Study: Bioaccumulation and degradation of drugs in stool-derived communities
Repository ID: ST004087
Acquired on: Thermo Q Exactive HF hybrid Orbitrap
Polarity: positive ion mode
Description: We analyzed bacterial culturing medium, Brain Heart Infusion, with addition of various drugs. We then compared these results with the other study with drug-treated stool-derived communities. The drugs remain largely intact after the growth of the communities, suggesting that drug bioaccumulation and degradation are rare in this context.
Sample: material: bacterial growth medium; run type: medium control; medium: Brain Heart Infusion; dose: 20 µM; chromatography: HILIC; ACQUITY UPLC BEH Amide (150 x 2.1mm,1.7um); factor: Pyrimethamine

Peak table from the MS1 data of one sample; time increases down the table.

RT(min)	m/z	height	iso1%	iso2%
2.02	607.3199	4.8e5	-	-
2.02	678.3963	4.5e5	-	-
2.02	283.1653	4.2e5	-	-
2.02	612.3506	4.2e5	-	-
2.02	223.0938	4.4e6	-	-
2.02	419.2150	2.6e6	-	-
2.02	163.1231	1.2e6	-	-
2.02	61.2968	1.2e6	-	-
2.02	374.1711	1.2e6	-	-
2.02	246.1832	1.1e6	-	-
2.02	328.1657	1.1e6	24	-
2.02	561.3132	8.3e5	-	-
2.02	120.0657	6.5e5	-	-
2.02	113.0478	5.2e5	-	-
2.02	453.2822	4.4e5	-	-
2.03	489.3649	4.0e6	25	-
2.03	216.0980	2.4e6	8	-
2.03	61.2958	1.9e6	-	-
2.03	345.1107	8.6e5	-	-
2.03	267.1686	6.0e5	-	-
2.03	207.1128	5.7e5	-	-
2.03	717.4553	5.6e5	-	-
2.03	165.1135	5.6e5	-	-
2.03	692.3980	5.4e5	-	-
2.03	408.2492	4.9e5	-	-
2.03	366.2248	4.8e5	-	-
2.03	199.0714	4.8e5	-	-
2.03	152.0707	4.6e5	-	-
2.03	170.1038	4.2e5	-	-
2.03	386.1374	3.8e5	-	-
2.03	134.0325	3.6e5	-	-
2.04	303.2390	2.6e6	17	-
2.04	452.2505	1.8e6	23	-
2.04	531.3291	8.0e5	-	-
2.04	287.1421	7.7e5	-	-
2.04	166.1339	6.6e5	-	-
2.04	491.2867	6.4e5	-	-
2.04	233.0591	6.1e5	-	-
2.04	644.4131	5.8e5	-	-
2.04	137.0710	5.7e5	-	-
2.04	240.1018	5.0e5	-	-
2.04	400.2918	4.7e5	-	-
2.04	118.3172	3.5e5	-	-
2.05	228.1706	1.6e6	-	-
2.05	445.2447	1.1e6	67	-
2.05	75.0639	1.1e6	-	-
2.05	327.2390	8.6e5	-	-
2.05	332.2080	8.3e5	-	-
2.05	348.1556	6.7e5	-	-
2.05	228.1230	5.3e5	-	-
2.05	259.1289	4.7e5	-	-
2.05	417.2497	4.6e5	-	-
2.05	225.1598	4.3e5	-	-
2.05	251.1140	4.1e5	-	-
2.05	244.0968	3.8e5	-	-
2.05	378.2390	3.3e6	19	-
2.05	249.0905	1.3e6	-	-
2.05	232.1182	1.3e6	-	-
2.05	401.2760	1.0e6	-	-
2.05	303.1339	8.4e5	-	-
2.05	540.3758	7.8e5	35	-
2.05	523.3607	5.4e5	-	-
2.05	172.1444	3.6e5	-	-
2.06	498.3287	2.0e6	24	-
2.06	213.1234	1.2e6	-	-
2.06	496.3239	9.9e5	22	-
2.06	126.0775	7.0e5	-	-
2.06	101.0712	6.6e5	-	-
2.06	228.0979	6.5e5	-	-
2.06	392.1817	5.0e5	-	-
2.06	678.4189	4.9e5	40	-
2.06	208.1082	4.5e5	-	-
2.06	316.1869	4.0e5	-	-
2.07	194.0925	4.5e6	9	-
2.07	211.1441	2.4e6	-	-
2.07	268.1292	2.3e6	12	-
2.07	131.1180	2.1e6	-	-
2.07	174.1237	1.3e6	-	-
2.07	185.1285	6.3e5	-	-
2.07	157.0972	5.4e5	-	-
2.07	324.1455	5.4e5	-	-
2.07	435.2603	4.4e5	-	-
2.07	684.3717	4.4e5	-	-
2.07	301.2485	4.3e5	-	-
2.07	243.0799	3.8e5	-	-
2.07	411.2239	3.5e5	-	-
2.07	180.1020	3.4e5	-	-
2.07	140.0706	2.7e6	-	-
2.07	151.0866	1.1e6	-	-
2.07	154.1087	7.3e5	-	-
2.07	359.2079	6.5e5	-	-
2.07	273.1445	5.7e5	-	-
2.07	174.1125	4.5e5	-	-
2.07	352.1658	4.1e5	-	-
2.07	126.0663	3.6e5	-	-
2.08	171.1128	2.8e6	-	-
2.08	113.0712	1.9e6	-	-
2.08	210.1125	1.6e6	-	-
2.08	155.1179	1.2e6	-	-
2.08	239.0849	1.2e6	-	-
